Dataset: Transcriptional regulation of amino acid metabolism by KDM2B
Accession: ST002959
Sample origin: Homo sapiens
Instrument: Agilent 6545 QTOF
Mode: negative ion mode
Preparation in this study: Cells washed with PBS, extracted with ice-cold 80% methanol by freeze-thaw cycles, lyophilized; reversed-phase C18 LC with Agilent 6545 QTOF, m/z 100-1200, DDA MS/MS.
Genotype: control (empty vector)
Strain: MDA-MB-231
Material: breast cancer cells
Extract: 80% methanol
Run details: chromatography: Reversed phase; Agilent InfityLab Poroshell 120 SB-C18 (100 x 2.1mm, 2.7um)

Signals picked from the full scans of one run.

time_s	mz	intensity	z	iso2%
694	241.1443	5.6e4	-	-
694	469.0134	5.6e4	-	-
695	489.1976	6.1e4	1	-
696	191.0340	1.1e5	-	-
696	228.9894	7.0e4	-	-
697	187.1329	7.1e4	-	-
697	252.9897	5.4e4	-	-
697	247.0000	1.7e5	-	-
697	374.9896	8.8e4	-	-
699	345.0181	6.8e4	-	-
700	177.0182	1.6e5	-	-
700	1034.5491	7.7e4	2	-
700	245.1393	5.3e4	-	-
701	337.0297	2.7e5	-	-
701	483.0295	6.2e4	-	-
702	427.0403	7.9e4	-	-
703	268.9851	1.1e5	-	-
703	406.9960	9.2e4	-	-
703	313.0116	7.9e4	-	-
703	375.0082	7.5e4	-	-
704	380.9994	8.9e4	-	-
704	214.9932	7.4e4	-	-
704	497.0258	5.2e4	-	-
704	487.0039	5.0e4	-	-
704	253.0101	5.0e4	-	-
705	365.0244	1.5e5	-	-
706	491.0165	6.5e4	-	-
707	289.1660	5.9e4	-	-
708	387.0268	3.3e5	-	-
708	215.1280	2.4e5	-	-
709	292.9864	8.5e4	-	-
709	459.0470	6.8e4	-	-
710	397.0308	1.4e5	-	-
710	259.1547	1.0e5	-	-
710	317.0228	9.7e4	-	-
710	374.0136	6.1e4	-	-
710	186.9976	4.8e4	-	-
710	329.0038	2.2e5	-	-
710	379.0528	1.4e5	-	-
711	355.0200	4.3e5	1	-
